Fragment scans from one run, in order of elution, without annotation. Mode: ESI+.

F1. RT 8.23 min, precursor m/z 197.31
Top [> 50 %]: [113.17]
High [15–50 %]: [57.09 / 67.12 / 79.13 / 85.15 / 95.14 / 119.20 / 123.20 / 133.23 / 137.23 / 151.26 / 165.25 / 179.28 / 197.31]
Mid [4–15 %]: [55.07 / 91.14 / 109.21]
Low [≤ 4 %]: [69.10 / 73.01 / 161.86]

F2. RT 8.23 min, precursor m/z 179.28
Top [> 50 %]: [95.14 / 135.21 / 179.28]
High [15–50 %]: [55.07 / 57.09 / 79.13 / 81.15 / 91.14 / 105.17 / 109.17 / 119.20 / 123.20 / 133.23 / 137.23 / 151.26 / 161.26 / 173.54]
Mid [4–15 %]: [55.99 / 57.02 / 69.10 / 115.09]
Low [≤ 4 %]: [99.05 / 133.16]

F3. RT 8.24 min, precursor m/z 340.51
Top [> 50 %]: [152.29 / 175.25 / 177.27 / 189.28 / 203.31 / 221.34 / 231.33 / 247.38 / 249.36 / 263.39 / 267.51 / 281.42 / 291.41 / 307.46 / 309.44 / 325.49]

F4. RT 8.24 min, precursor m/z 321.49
Top [> 50 %]: [129.18 / 303.46 / 321.45 / 321.49]
High [15–50 %]: [101.16 / 173.54 / 201.29 / 201.33 / 215.32 / 243.34 / 243.38 / 257.41 / 261.37 / 261.41 / 275.44 / 289.43]

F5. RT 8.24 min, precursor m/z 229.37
Top [> 50 %]: [147.26 / 229.37]
High [15–50 %]: [81.15 / 91.14 / 105.17 / 119.20 / 121.22 / 123.24 / 157.26 / 165.29 / 175.29 / 211.34]
Mid [4–15 %]: [55.07 / 67.12 / 97.16 / 133.23 / 193.31]

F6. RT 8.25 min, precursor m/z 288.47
Top [> 50 %]: [193.31]
High [15–50 %]: [133.23 / 157.26 / 175.29 / 203.31 / 221.34 / 239.36 / 257.39 / 271.42]
Mid [4–15 %]: [91.14 / 93.16 / 95.18 / 121.22 / 123.17 / 125.18 / 143.21 / 147.26]
Low [≤ 4 %]: [101.12]

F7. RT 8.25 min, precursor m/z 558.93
Top [> 50 %]: [558.93]
Mid [4–15 %]: [148.26 / 173.54]
Low [≤ 4 %]: [141.19 / 150.28 / 167.24 / 399.54 / 399.57 / 427.60 / 431.56 / 459.66 / 473.65 / 474.65 / 477.61 / 487.68 / 491.64 / 491.68 / 505.67 / 505.71 / 509.67 / 510.67 / 523.70 / 523.74 / 524.70 / 540.90 / 541.91 / 558.78 / 558.86]

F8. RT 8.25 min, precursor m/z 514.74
Top [> 50 %]: [389.51 / 421.57 / 421.60 / 431.60 / 449.59 / 449.63 / 463.66 / 467.62 / 467.65 / 481.65 / 481.68]
High [15–50 %]: [129.22 / 389.55 / 403.54 / 403.58 / 407.54 / 417.57 / 453.63 / 464.66 / 468.62 / 475.67 / 482.65 / 482.69 / 499.68 / 500.68]

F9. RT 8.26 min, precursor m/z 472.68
Top [> 50 %]: [377.53 / 405.56 / 423.58 / 437.61]
High [15–50 %]: [317.45 / 345.48 / 359.50 / 363.50 / 377.50 / 391.56 / 395.56 / 409.59 / 419.59 / 437.65 / 438.62 / 455.64 / 472.77]

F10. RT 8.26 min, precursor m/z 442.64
Top [> 50 %]: [347.49 / 375.52 / 393.54 / 407.57 / 425.60]
High [15–50 %]: [117.21 / 287.41 / 315.43 / 329.46 / 333.46 / 361.52 / 365.52 / 379.55 / 389.54 / 407.61 / 425.73 / 442.64]

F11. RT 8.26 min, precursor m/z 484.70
Top [> 50 %]: [484.81]
High [15–50 %]: [449.63]
Mid [4–15 %]: [329.46 / 357.49 / 371.52 / 375.52 / 389.55 / 399.54 / 403.58 / 407.57 / 417.57 / 421.60 / 431.60 / 431.63 / 435.56 / 435.60 / 449.66 / 450.63 / 466.78 / 467.65 / 467.69 / 468.66]
Low [≤ 4 %]: [484.74]

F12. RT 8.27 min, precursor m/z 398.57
Top [> 50 %]: [289.39 / 303.42 / 321.45 / 335.48 / 349.47 / 363.50 / 363.54 / 381.53 / 381.57]
High [15–50 %]: [131.20 / 243.34 / 261.37 / 275.40 / 303.46 / 331.45 / 349.51]

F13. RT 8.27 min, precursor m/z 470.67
Top [> 50 %]: [375.52 / 421.57 / 435.60 / 435.63 / 453.62]
High [15–50 %]: [357.49 / 357.52 / 361.49 / 389.54 / 393.54 / 403.54 / 403.57 / 407.57 / 417.57 / 417.60 / 421.60 / 453.66 / 470.67]
Mid [4–15 %]: [470.70]

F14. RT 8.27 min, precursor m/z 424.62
Top [> 50 %]: [375.52 / 389.55 / 407.57 / 424.71]
High [15–50 %]: [269.38 / 287.41 / 301.44 / 315.44 / 329.46 / 343.49 / 347.49 / 357.49 / 361.52 / 389.58 / 407.61 / 424.58 / 424.62]

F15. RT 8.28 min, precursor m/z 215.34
Top [> 50 %]: [119.20 / 137.23]
High [15–50 %]: [91.14 / 95.18 / 147.23 / 165.25 / 201.31]
Mid [4–15 %]: [67.12 / 93.16 / 101.12 / 109.21 / 123.20 / 183.28 / 197.31]
Low [≤ 4 %]: [55.07 / 69.10 / 81.15 / 105.17 / 155.26]

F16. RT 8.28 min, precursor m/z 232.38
Top [> 50 %]: [119.20 / 137.23 / 165.25 / 201.31]
High [15–50 %]: [95.18 / 147.23 / 183.28 / 197.31 / 215.34]
Mid [4–15 %]: [67.12 / 91.14 / 93.16 / 101.12 / 109.21 / 155.26]
Low [≤ 4 %]: [55.07 / 106.07 / 123.20 / 150.10 / 169.29]

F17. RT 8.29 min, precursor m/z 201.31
Top [> 50 %]: [119.20 / 137.23]
High [15–50 %]: [67.12 / 91.14 / 93.16 / 95.18 / 109.21 / 201.31]
Mid [4–15 %]: [55.07 / 101.12 / 123.20 / 147.23 / 155.26 / 165.25 / 183.28]
Low [≤ 4 %]: [69.10 / 79.13 / 81.15 / 85.11 / 105.17]

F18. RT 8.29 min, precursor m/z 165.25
Top [> 50 %]: [91.14 / 119.20 / 137.23]
High [15–50 %]: [147.23 / 165.25]
Mid [4–15 %]: [67.12 / 79.13 / 81.15 / 93.16 / 95.18 / 105.17 / 109.21 / 117.19]
Low [≤ 4 %]: [55.07 / 95.14 / 123.20 / 129.20]

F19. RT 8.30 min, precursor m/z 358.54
Top [> 50 %]: [358.63]
High [15–50 %]: [263.39]
Mid [4–15 %]: [203.31 / 221.34 / 231.33 / 235.37 / 249.36 / 281.38 / 281.42 / 291.41 / 295.45 / 309.44 / 323.47 / 326.48 / 341.50 / 358.59]

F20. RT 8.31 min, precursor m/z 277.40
Top [> 50 %]: [157.21]
High [15–50 %]: [133.18]
Mid [4–15 %]: [105.12 / 129.15 / 139.14]
Low [≤ 4 %]: [69.07 / 87.09 / 111.12 / 115.15 / 157.17 / 157.26 / 158.21 / 171.29 / 173.54 / 175.29 / 185.23 / 199.31 / 203.24 / 203.27 / 203.29 / 217.26 / 217.30 / 217.34 / 231.37 / 236.40 / 259.39 / 277.38 / 277.42]

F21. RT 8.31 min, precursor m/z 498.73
Top [> 50 %]: [403.57 / 431.60 / 449.63 / 463.66 / 464.66 / 481.68]
High [15–50 %]: [371.52 / 389.54 / 403.54 / 413.57 / 417.57 / 417.60 / 421.57 / 421.60 / 435.63 / 445.63 / 445.66 / 449.59 / 463.62 / 463.69 / 464.70 / 481.65 / 481.72 / 482.69 / 498.69 / 498.81]

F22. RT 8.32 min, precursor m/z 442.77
Top [> 50 %]: [117.21 / 175.31 / 425.73]
High [15–50 %]: [233.41 / 347.49 / 375.52 / 393.54 / 407.57 / 425.60]
Mid [4–15 %]: [251.43 / 287.41 / 315.44 / 329.46 / 365.52 / 379.55 / 393.51 / 408.58 / 426.74 / 442.73]

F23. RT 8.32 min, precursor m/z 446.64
Top [> 50 %]: [319.43 / 337.46 / 347.46 / 351.49 / 365.49 / 379.51 / 397.54 / 411.57 / 446.66]
High [15–50 %]: [273.38 / 277.38 / 287.38 / 291.41 / 301.41 / 333.46 / 369.52 / 379.55 / 446.70 / 446.73 / 446.77]

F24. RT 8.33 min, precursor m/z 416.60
Top [> 50 %]: [135.21 / 201.31 / 263.39 / 291.41 / 323.47 / 351.49 / 369.52 / 383.55]
High [15–50 %]: [107.19 / 111.15 / 129.18 / 173.27 / 305.44 / 309.44 / 323.43 / 369.48]

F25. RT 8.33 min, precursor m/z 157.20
Top [> 50 %]: [69.07]
High [15–50 %]: [97.16 / 129.15 / 133.18 / 142.22 / 157.26]
Mid [4–15 %]: [53.09 / 54.18 / 55.11 / 57.02 / 60.80 / 76.12 / 79.53 / 87.09 / 96.05 / 105.12 / 111.12 / 115.17 / 129.20 / 138.82 / 157.21 / 157.22]

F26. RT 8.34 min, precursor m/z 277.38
Top [> 50 %]: [157.21]
High [15–50 %]: [133.18]
Mid [4–15 %]: [105.12 / 115.15 / 129.15 / 139.14 / 231.37 / 277.42]
Low [≤ 4 %]: [69.07 / 69.10 / 87.09 / 111.12 / 157.17 / 171.29 / 175.25 / 175.29 / 185.23 / 189.28 / 199.31 / 203.27 / 203.29 / 203.31 / 217.30 / 217.34 / 236.40 / 259.39 / 277.38]

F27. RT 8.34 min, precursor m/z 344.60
Top [> 50 %]: [344.60]
Mid [4–15 %]: [214.37 / 229.41]
Low [≤ 4 %]: [115.15 / 230.42]

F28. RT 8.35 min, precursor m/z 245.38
Top [> 50 %]: [135.21 / 181.27]
High [15–50 %]: [93.16 / 139.21 / 153.24 / 199.29]
Mid [4–15 %]: [67.12 / 107.19 / 109.21 / 111.19 / 117.19 / 163.24 / 213.32]
Low [≤ 4 %]: [55.07 / 79.13 / 91.14 / 119.20]

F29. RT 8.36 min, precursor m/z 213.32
Top [> 50 %]: [135.21 / 153.24 / 181.27]
High [15–50 %]: [93.16 / 139.21]
Mid [4–15 %]: [55.07 / 67.12 / 79.13 / 101.16 / 107.19 / 109.21 / 111.15 / 111.19 / 117.19 / 125.18 / 163.24 / 199.29]

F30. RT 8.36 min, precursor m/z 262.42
Top [> 50 %]: [181.27]
High [15–50 %]: [135.21 / 153.24 / 199.29 / 213.32]
Mid [4–15 %]: [93.16 / 139.21 / 163.24]
Low [≤ 4 %]: [107.19 / 109.21 / 111.19 / 117.19 / 167.27 / 203.27 / 221.34 / 262.40]

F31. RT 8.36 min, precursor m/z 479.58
Top [> 50 %]: [479.59 / 479.67]
High [15–50 %]: [85.15 / 89.13 / 93.16 / 119.20 / 133.20 / 445.63 / 463.66 / 479.63 / 479.82]
Mid [4–15 %]: [91.14 / 105.17 / 117.19 / 143.23 / 385.55 / 431.60 / 445.59 / 445.66 / 447.61 / 461.67 / 462.68 / 463.62 / 479.70]

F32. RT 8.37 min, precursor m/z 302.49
Top [> 50 %]: [95.14 / 99.14 / 235.37]
High [15–50 %]: [149.24 / 175.29 / 177.27 / 189.31 / 217.34 / 267.42]
Mid [4–15 %]: [151.23 / 165.25 / 171.29 / 201.30 / 207.34 / 209.32 / 302.53]
Low [≤ 4 %]: [85.11]

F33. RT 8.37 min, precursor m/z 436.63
Top [> 50 %]: [401.56 / 419.59 / 436.63]
High [15–50 %]: [155.22 / 313.45 / 327.45 / 341.48 / 345.48 / 359.51 / 373.53 / 387.53 / 401.59 / 404.57 / 405.56 / 419.62 / 436.60 / 436.66]
Mid [4–15 %]: [436.70]

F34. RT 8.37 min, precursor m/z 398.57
Top [> 50 %]: [73.14 / 131.20 / 303.42 / 321.45 / 349.47 / 363.50 / 363.54 / 381.53 / 381.57]
High [15–50 %]: [243.34 / 261.37 / 289.39 / 317.49 / 331.45 / 331.48 / 335.48]

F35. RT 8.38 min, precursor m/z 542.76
Top [> 50 %]: [542.74]
High [15–50 %]: [173.54 / 429.62 / 433.58 / 443.57 / 447.61 / 461.60 / 461.64 / 475.63 / 475.67 / 489.66 / 489.70 / 493.66 / 494.66 / 507.69 / 507.73 / 508.69 / 525.72 / 526.72 / 542.89]
Mid [4–15 %]: [387.53 / 415.55 / 443.61 / 447.64 / 489.73 / 493.69 / 507.76 / 508.73]

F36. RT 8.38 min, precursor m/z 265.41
Top [> 50 %]: [135.18 / 205.33 / 233.35 / 251.30 / 265.41]
High [15–50 %]: [111.15 / 123.20 / 137.20 / 145.24 / 159.27 / 163.24 / 187.30 / 191.30 / 205.25 / 205.29 / 215.32 / 219.35 / 223.35 / 247.38]
Mid [4–15 %]: [191.22]

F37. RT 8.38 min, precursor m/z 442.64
Top [> 50 %]: [117.21 / 175.31 / 425.73]
High [15–50 %]: [233.41 / 347.49 / 375.52 / 393.54 / 407.57 / 425.60]
Mid [4–15 %]: [173.54 / 251.43 / 315.44 / 329.46 / 365.52 / 379.55 / 389.55 / 407.61 / 426.74 / 442.73]

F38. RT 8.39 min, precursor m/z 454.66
Top [> 50 %]: [359.50 / 377.53 / 387.53 / 405.56 / 419.59 / 419.62 / 437.61 / 437.65]
High [15–50 %]: [299.42 / 331.48 / 341.48 / 345.48 / 373.53 / 387.56 / 391.56 / 401.56 / 401.59 / 454.66 / 454.70]

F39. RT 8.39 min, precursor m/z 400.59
Top [> 50 %]: [305.44 / 333.46 / 351.49 / 365.52 / 383.55 / 400.72]
High [15–50 %]: [245.36 / 273.38 / 277.42 / 287.41 / 291.41 / 319.43 / 319.47 / 323.47 / 337.50 / 365.56 / 383.51]

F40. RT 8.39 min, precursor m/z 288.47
Top [> 50 %]: [239.36]
High [15–50 %]: [121.22 / 175.29 / 193.31 / 203.31 / 221.34]
Mid [4–15 %]: [101.12 / 109.17 / 111.15 / 123.20 / 137.20 / 157.26 / 167.24 / 179.28 / 185.28 / 211.34 / 240.37]
Low [≤ 4 %]: [85.11]

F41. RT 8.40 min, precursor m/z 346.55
Top [> 50 %]: [176.25 / 346.55]
High [15–50 %]: [110.17 / 128.20 / 158.22 / 159.21 / 194.28 / 328.52]
Mid [4–15 %]: [61.07 / 69.14 / 111.15 / 135.25 / 279.40 / 297.43 / 298.50 / 329.50 / 346.51 / 346.61]
Low [≤ 4 %]: [117.15]

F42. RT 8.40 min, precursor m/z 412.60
Top [> 50 %]: [317.45 / 345.48 / 363.50 / 377.53 / 395.56]
High [15–50 %]: [257.37 / 271.40 / 275.40 / 289.43 / 299.42 / 303.42 / 331.48 / 335.48 / 349.51 / 377.57 / 412.61 / 412.69 / 412.73]

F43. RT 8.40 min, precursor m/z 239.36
Top [> 50 %]: [179.28 / 207.31 / 239.36]
High [15–50 %]: [95.14 / 109.17 / 111.15 / 121.22 / 123.17 / 123.20 / 133.23 / 137.20 / 161.26 / 175.29 / 193.31 / 203.31 / 221.34 / 239.38]
Mid [4–15 %]: [55.07 / 85.11 / 101.12]

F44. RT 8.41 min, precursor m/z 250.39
Top [> 50 %]: [250.39]
High [15–50 %]: [97.16 / 190.31]
Mid [4–15 %]: [69.14 / 134.23 / 148.26 / 162.25 / 162.29 / 172.28 / 176.28 / 191.32]
Low [≤ 4 %]: [57.09 / 85.04 / 94.16 / 105.14 / 132.21 / 182.23 / 194.24 / 232.36 / 250.36]

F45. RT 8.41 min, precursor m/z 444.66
Top [> 50 %]: [349.47 / 377.53 / 395.53 / 395.56 / 409.55 / 409.59 / 427.62]
High [15–50 %]: [317.45 / 331.48 / 335.44 / 335.48 / 349.51 / 363.50 / 377.50 / 391.56 / 427.58 / 444.72]

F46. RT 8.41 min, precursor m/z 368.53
Top [> 50 %]: [262.37]
High [15–50 %]: [294.42 / 368.54]
Mid [4–15 %]: [220.31 / 259.35 / 263.37 / 287.45 / 291.41 / 295.43 / 304.42 / 319.43 / 333.50 / 336.48 / 351.49 / 351.53]
Low [≤ 4 %]: [139.18 / 231.33 / 327.40]

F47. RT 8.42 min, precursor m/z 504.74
Top [> 50 %]: [437.58 / 437.62 / 456.61 / 469.64 / 487.68 / 487.72 / 504.69 / 504.73 / 504.83]
High [15–50 %]: [123.20 / 135.21 / 141.19 / 345.44 / 377.50 / 391.53 / 405.52 / 409.56 / 419.59 / 423.55 / 423.58 / 455.61 / 459.66 / 463.65 / 469.68 / 473.65 / 504.66 / 504.80]

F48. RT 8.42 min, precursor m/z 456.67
Top [> 50 %]: [363.50 / 391.53 / 409.55 / 423.58 / 423.62 / 441.61]
High [15–50 %]: [261.37 / 303.42 / 331.45 / 349.47 / 377.50 / 377.53 / 381.53 / 391.56 / 409.59 / 441.65]

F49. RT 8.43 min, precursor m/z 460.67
Top [> 50 %]: [333.46 / 365.52 / 393.54 / 411.57 / 425.60]
High [15–50 %]: [173.54 / 273.38 / 301.41 / 305.44 / 315.44 / 319.43 / 351.49 / 361.49 / 375.52 / 407.57 / 443.64 / 460.65 / 460.73 / 460.76]

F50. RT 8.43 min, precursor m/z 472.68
Top [> 50 %]: [345.48 / 377.53 / 405.56 / 423.58 / 437.61 / 455.64]
High [15–50 %]: [317.45 / 359.50 / 363.50 / 373.50 / 387.53 / 391.56 / 405.59 / 419.59 / 423.55 / 437.65 / 438.62 / 455.68 / 472.74 / 472.78]

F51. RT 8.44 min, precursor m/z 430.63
Top [> 50 %]: [335.48 / 363.50 / 381.53 / 395.56 / 413.59]
High [15–50 %]: [275.40 / 289.39 / 303.42 / 317.45 / 321.45 / 345.47 / 349.47 / 349.51 / 353.51 / 367.54 / 381.50 / 430.72]

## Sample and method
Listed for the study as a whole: Synechococcus, environmental samples
Acquired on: Orbitrap ID-X
Preparation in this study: Solid-phase extraction (PPL) of marine DOM and algal extracts; LC-MS/MS on Orbitrap ID-X, positive mode, data-dependent MS2.
This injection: extract: PPL solid-phase extraction; material: marine dissolved organic matter; method: Orbitrap ID-X, positive mode, MS2
Data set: DOM Interlab-LCMS 2021 - lab13
Keywords: DOM, Interlab study
